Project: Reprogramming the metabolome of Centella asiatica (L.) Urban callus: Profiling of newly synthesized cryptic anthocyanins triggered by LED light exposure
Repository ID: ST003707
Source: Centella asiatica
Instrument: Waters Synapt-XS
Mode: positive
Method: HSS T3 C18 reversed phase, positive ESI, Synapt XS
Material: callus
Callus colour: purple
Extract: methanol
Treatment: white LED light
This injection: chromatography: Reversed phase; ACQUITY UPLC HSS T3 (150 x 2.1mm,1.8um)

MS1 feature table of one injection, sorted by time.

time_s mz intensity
516 431.193 2.6e2
516 158.975 2.2e2
516 432.319 5.3e2
516 465.139 5.2e2
516 195.081 3.3e2
516 437.274 3.2e2
516 415.294 2.0e2
516 460.188 1.9e2
517 195.085 2.6e2
517 417.212 2.8e2
518 410.239 5.1e2
518 224.148 3.8e2
518 722.202 3.0e2
518 415.197 5.6e2
518 354.315 3.1e2
518 467.140 2.5e2
518 385.251 1.8e2
519 447.175 2.4e2
519 187.145 3.0e2
519 409.210 2.8e2
519 252.193 5.7e2
519 447.156 3.2e2
520 247.188 4.1e2
520 360.221 2.2e2
520 446.218 2.1e2
520 425.182 2.0e2
520 194.135 2.8e2
520 279.180 1.9e2
520 187.149 1.9e2
521 224.152 3.1e2
521 179.084 2.2e2
522 409.209 3.2e2
522 191.009 2.3e2
522 448.220 2.0e2
522 448.230 1.9e2
522 447.167 2.0e2
522 475.188 1.9e2
522 309.102 2.4e2
522 391.192 1.9e2
523 193.105 2.3e2
523 410.227 1.9e2
523 295.122 1.9e2
523 447.197 2.9e2
523 452.166 2.9e2
523 411.161 2.7e2
523 475.204 2.6e2
523 415.196 2.5e2
523 470.213 2.0e2
523 470.199 1.9e2
523 393.150 1.9e2
523 415.191 2.4e2
523 199.202 2.0e2
524 280.122 3.6e2
524 359.273 1.9e2
524 354.314 2.4e2
524 174.143 2.2e2
524 475.224 4.2e2
525 191.013 2.9e2
525 722.203 2.4e2
526 409.151 3.0e2
526 231.070 2.3e2
526 445.210 2.7e2
527 224.150 3.2e2
527 200.009 2.6e2
527 280.119 3.1e2
527 328.253 3.0e2
527 279.182 2.2e2
527 328.247 3.0e2
527 479.118 2.0e2
528 247.189 3.9e2
528 352.190 2.1e2
528 229.166 2.0e2
528 389.186 1.9e2
528 354.317 2.6e2
528 372.226 2.5e2
528 389.169 1.8e2
529 309.229 1.9e2
529 158.111 2.0e2
529 174.147 2.0e2
529 567.326 3.8e2
529 200.009 3.6e2
529 280.119 3.1e2
529 243.138 2.8e2
529 194.139 1.8e2
529 194.132 2.6e2
529 354.324 2.2e2
529 187.138 2.1e2
530 295.124 2.6e2
530 187.145 2.9e2
530 445.210 3.9e2
530 224.147 3.5e2
531 200.006 3.2e2
531 417.179 2.0e2
531 290.168 2.0e2
532 417.169 1.9e2
532 415.176 1.8e2
532 199.198 2.0e2
533 415.185 2.2e2
533 280.122 3.5e2
533 445.217 2.7e2
533 459.233 2.2e2
533 230.159 2.0e2
533 279.183 1.9e2
533 224.146 3.2e2
533 487.210 2.0e2
533 472.178 1.8e2
534 194.135 2.6e2
534 333.217 2.5e2
534 472.189 2.3e2
534 481.306 2.5e2
534 476.350 5.6e2
534 459.319 2.1e2
535 174.144 2.3e2
535 459.222 4.4e2
535 493.231 3.5e2
535 437.239 2.4e2
535 247.186 4.1e2
536 493.245 2.6e2
536 533.232 4.3e2
536 459.227 4.0e2
536 187.143 2.7e2
536 343.180 2.2e2
536 462.175 1.8e2
536 174.144 2.2e2
536 231.146 2.0e2
537 445.208 3.2e2
537 427.193 3.3e2
537 286.181 5.0e2
537 470.167 1.8e2
538 531.211 2.1e2
538 194.136 2.1e2
538 191.012 2.1e2
538 229.162 2.0e2
538 279.180 1.8e2
538 211.118 2.5e2
538 224.149 4.0e2
538 211.159 2.3e2
538 457.205 2.0e2
539 231.070 2.4e2
539 174.144 2.2e2
539 377.216 4.6e2
539 359.197 2.1e2
539 395.227 2.9e2
539 437.140 3.6e2
539 326.200 3.1e2
540 437.155 3.1e2
540 187.142 4.2e2
540 158.977 1.8e2
540 485.137 2.7e2
541 489.282 2.3e2
541 475.218 2.7e2
541 199.200 1.9e2
542 289.181 4.3e2
542 487.217 1.8e2
542 174.145 2.6e2
542 325.136 4.5e2
542 388.151 2.9e2
542 351.117 2.0e2
543 343.148 2.8e2
543 566.237 2.0e2
543 695.341 3.9e2
543 400.194 3.8e2
543 171.166 2.9e2
543 231.070 3.6e2
543 551.149 1.8e2
544 415.199 5.6e2
544 194.135 2.2e2
544 158.112 1.9e2
544 329.181 3.0e2
544 436.181 1.8e2
544 393.208 2.5e2
544 187.145 2.8e2
544 450.146 1.8e2
544 375.199 1.8e2
544 441.142 2.2e2
544 517.179 2.0e2
545 200.007 5.0e2
545 433.203 3.0e2
545 354.323 2.4e2
545 412.256 2.0e2
545 417.210 5.0e2
545 377.220 1.9e2
546 395.231 2.8e2
546 493.238 3.0e2
546 229.160 2.1e2
546 511.249 3.8e2
546 191.010 2.4e2
547 354.314 3.2e2
547 194.134 2.5e2
548 280.120 2.9e2
548 359.272 2.1e2
549 224.148 3.8e2
549 505.214 3.6e2
549 457.216 2.0e2
549 453.278 1.8e2
550 520.380 4.0e2
550 503.261 2.5e2
550 325.137 2.5e2
550 165.105 2.2e2
550 158.113 1.9e2
